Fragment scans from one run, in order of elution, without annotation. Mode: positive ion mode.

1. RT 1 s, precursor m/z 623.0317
m/e: 125.9899, 292.9225, 331.9565, 351.9601, 393.9706, 413.9785, 415.9711, 455.9878, 475.9985, 477.9891, 540.0056, 541.0057, 558.0153, 623.0316
Abund: 133, 92, 103, 139, 191, 138, 156, 104, 282, 405, 878, 140, 323, 999

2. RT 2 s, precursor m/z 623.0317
m/e: 331.9531, 351.9597, 353.9509, 373.9651, 393.9714, 413.9757, 415.9730, 455.9850, 475.9928, 477.9913, 540.0057, 541.0076, 558.0153, 623.0334
Abund: 108, 138, 136, 108, 163, 223, 126, 181, 259, 359, 876, 142, 337, 999

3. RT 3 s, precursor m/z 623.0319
m/e: 289.9418, 291.9385, 292.9268, 351.9601, 373.9685, 393.9707, 413.9761, 455.9895, 475.9950, 477.9892, 496.0030, 540.0060, 558.0164, 623.0319
Abund: 101, 97, 111, 103, 107, 197, 202, 157, 170, 349, 115, 777, 283, 999

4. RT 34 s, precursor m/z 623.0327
m/e: 349.9719, 393.9706, 395.9668, 413.9721, 415.9729, 455.9886, 475.9966, 477.9888, 478.9855, 540.0073, 541.0096, 558.0187, 602.0317, 623.0327
Abund: 82, 181, 122, 160, 103, 168, 185, 514, 75, 999, 163, 324, 78, 891

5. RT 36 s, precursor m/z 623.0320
m/e: 125.9929, 331.9517, 351.9644, 393.9719, 413.9780, 415.9716, 416.9730, 455.9904, 475.9945, 477.9904, 540.0051, 541.0077, 558.0166, 623.0334
Abund: 92, 153, 70, 207, 143, 159, 72, 206, 181, 286, 999, 210, 310, 897

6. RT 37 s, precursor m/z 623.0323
m/e: 290.9256, 311.9455, 331.9537, 351.9592, 393.9690, 413.9818, 415.9760, 455.9850, 475.9942, 477.9883, 540.0059, 541.0053, 558.0167, 623.0318
Abund: 82, 86, 157, 121, 193, 98, 90, 158, 311, 364, 898, 86, 276, 999

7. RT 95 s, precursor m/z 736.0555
m/e: 112.0644, 115.0383, 116.0555, 149.0170, 293.0159, 395.0042, 452.8177, 502.9072, 538.8281, 622.0390, 644.0135, 645.0189, 658.6587, 697.9857
Abund: 151, 270, 121, 131, 103, 108, 110, 176, 108, 105, 999, 149, 101, 110

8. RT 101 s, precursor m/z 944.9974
m/e: 115.0320, 545.2515, 590.7316, 623.7688, 641.6638, 644.0060, 685.8182, 705.7637, 738.7175, 771.8817, 799.7422, 809.9721, 830.9306, 944.9902
Abund: 809, 506, 696, 544, 620, 999, 797, 657, 632, 657, 923, 620, 531, 733

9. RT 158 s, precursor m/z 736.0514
m/e: 82.9765, 115.0349, 167.0212, 197.0446, 239.0193, 286.0346, 428.8792, 436.7407, 567.6405, 643.4675, 644.0093, 644.4108, 645.0149, 646.0012
Abund: 176, 255, 167, 113, 135, 131, 115, 115, 124, 115, 999, 113, 187, 126

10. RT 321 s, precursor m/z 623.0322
m/e: 167.9971, 353.9557, 393.9709, 394.0263, 413.9804, 415.9705, 416.9621, 475.9915, 477.9918, 478.9694, 540.0067, 541.0125, 558.0186, 623.0334
Abund: 107, 103, 246, 136, 182, 151, 103, 218, 361, 134, 999, 271, 336, 889

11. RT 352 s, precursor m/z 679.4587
m/e: 142.9478, 266.9229, 319.1341, 343.1270, 415.9731, 437.1020, 440.9130, 470.4598, 533.0566, 540.0093, 578.7862, 615.6824, 625.4972, 679.4600
Abund: 97, 92, 97, 88, 127, 83, 102, 95, 95, 92, 104, 108, 102, 999

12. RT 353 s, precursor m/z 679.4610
m/e: 80.9446, 117.0877, 161.0056, 223.9445, 261.0672, 266.9231, 324.8913, 524.7455, 543.9288, 563.7443, 598.3941, 621.0455, 622.0440, 679.4623
Abund: 75, 78, 84, 82, 96, 85, 91, 77, 80, 82, 75, 74, 74, 999

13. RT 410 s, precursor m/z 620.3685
m/e: 248.9799, 269.9417, 290.9277, 331.9530, 393.9704, 413.9787, 414.9684, 455.9866, 475.9940, 477.9908, 540.0084, 541.0055, 558.0133, 559.0139
Abund: 116, 127, 110, 113, 263, 111, 150, 128, 212, 454, 999, 220, 475, 114

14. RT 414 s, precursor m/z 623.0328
m/e: 331.9547, 351.9658, 391.9757, 393.9712, 395.9653, 413.9712, 415.9681, 455.9924, 475.9937, 477.9928, 540.0029, 541.0095, 558.0165, 623.0312
Abund: 94, 123, 99, 96, 110, 109, 228, 188, 160, 186, 862, 262, 322, 999

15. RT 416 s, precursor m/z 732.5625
m/e: 149.0144, 175.1537, 184.0734, 185.0803, 231.0805, 242.1938, 316.1672, 377.0127, 443.2200, 552.5208, 591.5356, 591.6495, 592.5201, 644.0024
Abund: 182, 138, 999, 136, 114, 118, 156, 114, 118, 131, 359, 162, 169, 138

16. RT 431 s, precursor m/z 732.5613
m/e: 135.1175, 153.1238, 164.9236, 184.0719, 189.9357, 218.1490, 283.1438, 291.2114, 344.1621, 371.2299, 438.3163, 571.1596, 591.5330, 644.0298
Abund: 146, 130, 123, 999, 123, 139, 130, 126, 150, 141, 137, 132, 192, 220

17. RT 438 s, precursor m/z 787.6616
m/e: 109.0898, 115.0788, 184.0741, 207.0062, 218.9102, 278.8222, 441.2345, 491.1937, 580.7774, 601.2473, 604.5712, 605.5642, 644.0524, 784.5856
Abund: 86, 130, 999, 86, 86, 117, 117, 88, 139, 108, 106, 99, 114, 101

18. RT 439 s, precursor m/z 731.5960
m/e: 81.0717, 83.0833, 117.0920, 130.0886, 151.1500, 163.1440, 184.0729, 353.2267, 376.1832, 513.0855, 557.1775, 591.5278, 591.6251, 644.0237
Abund: 163, 117, 129, 117, 131, 125, 999, 125, 129, 123, 123, 260, 119, 127

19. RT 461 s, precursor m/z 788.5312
m/e: 56.9262, 136.0805, 184.0724, 185.0760, 203.1292, 389.1552, 390.8117, 524.3815, 605.5452, 606.6012, 675.0687, 689.6389, 716.0134, 727.5648
Abund: 88, 97, 999, 191, 88, 99, 92, 91, 223, 105, 85, 133, 89, 85

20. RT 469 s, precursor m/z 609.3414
m/e: 144.0886, 184.8825, 211.0557, 219.1398, 223.8763, 381.0649, 381.2589, 389.9439, 420.9914, 491.2072, 493.0063, 570.2437, 573.2524, 609.3401
Abund: 68, 71, 62, 66, 80, 52, 67, 52, 70, 55, 83, 60, 74, 999

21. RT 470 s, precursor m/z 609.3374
m/e: 89.0540, 97.0604, 111.1215, 133.0781, 259.9445, 264.1632, 277.1023, 308.9890, 311.2493, 315.0248, 335.2889, 395.3837, 607.3184, 609.3367
Abund: 105, 103, 95, 103, 99, 117, 97, 97, 121, 97, 129, 125, 163, 999

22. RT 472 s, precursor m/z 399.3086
m/e: 162.9461, 164.1485, 184.0690, 195.0877, 207.8450, 223.9892, 228.9971, 248.9673, 255.9950, 264.2697, 283.2610, 372.6677, 379.3127, 399.3070
Abund: 109, 89, 105, 91, 124, 93, 118, 118, 120, 107, 89, 164, 156, 999

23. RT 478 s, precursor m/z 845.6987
m/e: 87.0427, 117.0856, 184.0733, 185.0959, 285.2550, 384.3896, 502.3539, 661.6097, 668.4841, 679.4139, 683.0405, 782.5683, 783.0159, 807.9984
Abund: 288, 114, 999, 114, 135, 105, 103, 111, 105, 116, 149, 187, 109, 137

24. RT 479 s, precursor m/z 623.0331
m/e: 208.9602, 331.9489, 351.9612, 393.9657, 413.9783, 415.9734, 457.9771, 475.9973, 477.9919, 540.0074, 541.0062, 558.0195, 559.0176, 623.0314
Abund: 112, 124, 136, 119, 108, 199, 135, 188, 107, 999, 179, 215, 118, 780

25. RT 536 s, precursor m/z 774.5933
m/e: 184.0752, 185.0746, 319.0346, 363.1851, 419.3164, 493.0236, 495.3480, 531.3140, 629.5320, 631.0476, 633.5837, 634.5816, 635.5881, 676.6218
Abund: 999, 157, 126, 119, 136, 126, 122, 124, 205, 126, 195, 165, 124, 129

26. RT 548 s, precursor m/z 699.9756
m/e: 99.0761, 117.0942, 118.0880, 134.9789, 149.1333, 175.1315, 184.0719, 185.0748, 186.1237, 215.1559, 421.2685, 563.4980, 605.5507, 697.4860
Abund: 84, 110, 87, 96, 81, 87, 999, 86, 107, 78, 81, 155, 138, 93

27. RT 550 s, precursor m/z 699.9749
m/e: 64.0013, 79.0670, 87.0432, 117.0874, 157.0997, 184.0705, 186.1182, 215.1503, 273.1848, 374.6848, 445.7259, 495.4495, 601.5052, 605.5473
Abund: 129, 133, 115, 131, 126, 999, 135, 124, 184, 129, 106, 111, 109, 160

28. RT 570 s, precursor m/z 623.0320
m/e: 245.9383, 264.2678, 269.9355, 331.9546, 393.9651, 395.9669, 415.9726, 455.9876, 475.9910, 477.9932, 540.0085, 541.0142, 558.0148, 623.0331
Abund: 166, 328, 158, 244, 208, 121, 124, 145, 164, 237, 999, 128, 350, 977

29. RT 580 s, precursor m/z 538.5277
m/e: 87.0452, 135.0759, 175.0090, 263.1560, 264.2697, 265.2644, 281.2939, 282.2805, 282.3417, 283.2781, 299.3138, 311.2958, 369.0846, 396.2377
Abund: 186, 134, 126, 151, 178, 140, 155, 999, 176, 212, 121, 189, 124, 128

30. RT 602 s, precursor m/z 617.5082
m/e: 93.0697, 211.8996, 289.9407, 311.9484, 331.9573, 351.9538, 415.9745, 455.9876, 475.9910, 477.9904, 513.1216, 540.0051, 591.1127, 617.5114
Abund: 474, 389, 571, 441, 435, 487, 954, 480, 804, 396, 422, 564, 545, 999

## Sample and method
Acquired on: maXis
Run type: blank
Dataset: CF Strains ASM Media
